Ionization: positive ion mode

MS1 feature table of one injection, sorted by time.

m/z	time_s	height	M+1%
258.278	349	8.4e3	-
456.307	349	1.5e4	22
304.297	349	1.3e4	19
255.193	350	4.8e4	11
482.321	350	4.2e4	18
260.641	350	8.1e3	-
158.027	350	2.6e4	-
498.355	351	5.5e4	22
268.653	351	1.9e4	-
299.218	351	7.8e4	13
343.245	352	2.3e4	17
511.155	352	1.4e4	-
279.233	353	2.3e4	-
391.245	354	1.9e4	20
81.521	354	1.7e4	-
415.349	354	9.4e3	28
516.304	354	1.6e4	26
279.647	355	3.9e4	26
542.319	355	1.7e4	24
604.293	355	7.5e3	30
359.215	355	8.8e3	-
544.337	355	2.0e4	24
584.368	355	8.4e3	38
255.942	355	8.4e3	-
442.349	356	8.0e3	29
196.169	357	1.0e5	-
260.638	358	9.9e4	23
504.306	358	5.4e4	20
482.546	358	3.3e4	-
566.275	358	2.2e4	26
302.615	358	1.3e4	25
269.643	358	1.2e4	25
526.293	358	1.2e4	28
398.326	359	7.9e3	29
386.326	359	1.2e4	-
568.337	359	7.4e4	27
303.647	359	1.9e4	34
478.293	360	3.8e4	21
502.294	360	2.7e4	23
291.646	360	1.5e4	-
141.982	360	9.6e3	-
457.399	360	8.9e3	27
590.320	360	7.8e3	-
604.294	361	8.5e4	25
539.315	361	5.8e4	52
520.754	361	5.1e4	25
271.663	361	4.2e4	41
321.626	361	3.4e4	36
520.869	361	3.3e4	51
558.293	361	2.9e4	20
291.650	361	2.7e4	30
621.282	361	2.5e4	23
566.322	361	2.0e4	25
542.559	361	1.8e4	-
627.295	361	1.5e4	48
330.123	361	1.4e4	51
313.634	361	1.3e4	40
459.356	361	1.0e4	28
588.314	361	9.6e3	36
104.111	362	1.2e5	5
197.173	362	1.3e4	-
436.283	363	3.6e4	20
480.344	363	9.8e3	-
97.994	364	2.6e4	-
369.351	364	1.9e4	-
184.005	364	8.4e3	-
130.968	364	1.2e4	-
214.094	364	3.9e4	-
143.999	365	1.4e4	-
330.337	365	9.3e3	20
112.980	365	8.8e3	-
123.042	365	8.3e3	-
303.234	365	3.0e4	19
167.016	365	8.8e3	-
128.953	366	7.5e3	-
255.945	367	7.4e3	-
468.346	367	8.5e4	18
231.624	367	1.7e4	-
253.652	367	1.6e4	24
462.230	367	1.1e4	-
235.172	367	7.9e3	-
231.621	367	1.7e4	-
446.265	367	1.4e4	24
419.187	367	1.1e4	20
141.002	368	1.0e4	-
508.340	368	5.0e4	23
273.650	368	1.1e4	26
252.646	368	1.2e4	-
466.332	369	7.0e4	21
194.153	369	9.1e3	-
313.276	369	3.2e4	18
454.294	369	2.9e4	22
319.226	369	1.0e4	19
488.312	369	7.8e3	-
506.362	369	3.1e4	-
327.233	369	2.8e4	23
118.068	369	1.4e4	-
335.191	369	1.1e4	-
570.355	369	9.8e3	28
546.354	369	9.0e3	33
480.343	370	1.3e4	22
317.181	370	8.8e3	-
462.299	370	6.0e4	21
502.344	370	1.2e4	30
830.515	370	7.9e3	45
184.077	370	1.2e5	5
496.745	370	9.9e4	34
534.296	370	9.1e4	18
518.555	370	7.3e4	7
496.859	370	7.0e4	-
478.330	370	5.8e4	22
240.102	370	4.7e4	8
459.249	370	4.2e4	19
497.858	370	4.1e4	-
597.282	370	3.7e4	26
336.222	370	3.4e4	-
603.297	370	3.2e4	23
762.976	370	2.5e4	71
497.966	370	2.4e4	-
507.328	370	2.3e4	69
991.665	370	2.0e4	48
406.761	370	1.9e4	50
518.732	370	1.8e4	-
301.637	370	1.8e4	36
295.195	370	1.7e4	16
564.314	370	1.7e4	32
356.530	370	1.3e4	50
269.650	370	1.1e4	-
557.795	370	9.4e3	58
598.276	370	9.1e3	21
269.166	370	8.9e3	-
280.674	370	8.4e3	46
267.946	370	8.4e3	-
309.625	371	4.7e4	29
603.303	371	3.3e4	23
276.654	371	2.4e4	23
586.304	371	7.9e3	37
318.623	371	7.5e3	-
501.356	373	1.2e4	-
141.986	373	1.1e4	-
139.988	374	3.1e4	-
480.312	374	8.9e3	26
198.186	374	4.3e4	-
90.510	374	1.1e4	-
98.964	374	7.8e3	-
337.275	374	1.6e4	23
196.172	375	1.1e5	-
214.091	375	3.8e4	-
359.192	375	1.5e4	21
124.087	375	2.6e4	-
285.224	375	1.6e4	-
796.536	375	1.1e4	47
269.213	376	1.1e5	13
303.235	376	1.1e5	18
546.358	376	9.2e4	23
292.658	376	2.0e4	36
752.514	376	6.2e4	34
341.179	376	1.2e4	19
757.468	376	1.1e4	-
305.247	376	8.1e3	19
492.242	376	2.6e4	19
291.255	376	2.0e4	20
568.337	376	1.6e4	30
336.313	376	1.5e4	-
104.111	377	1.1e5	-
476.274	377	5.0e4	19
246.626	377	4.6e4	21
357.263	377	3.3e4	17
454.509	377	2.6e4	-
335.281	377	2.4e4	-
449.198	377	2.3e4	-
603.297	377	1.8e4	-
436.284	377	5.0e4	20
309.625	377	4.5e4	29
301.637	377	1.6e4	34
418.760	377	1.3e4	52
513.263	377	1.0e4	44
318.122	377	7.9e3	-
494.290	377	9.6e4	47
713.442	377	3.4e4	34
987.560	377	3.3e4	44
374.189	377	1.4e4	40
486.299	377	1.3e4	57
565.783	377	1.2e4	59
536.296	377	1.1e4	-
805.464	377	1.1e4	36
598.283	377	1.0e4	18
797.976	377	8.8e3	-
276.654	378	6.9e4	28
526.304	378	6.3e4	54
356.530	378	5.4e4	6
987.567	378	2.9e4	49
289.181	378	2.1e4	40
177.960	378	1.7e4	-
534.790	378	1.2e4	-
482.739	378	1.1e4	41
351.538	378	1.1e4	-
277.669	378	9.8e3	-
543.275	378	9.3e3	45
259.147	378	7.6e3	-
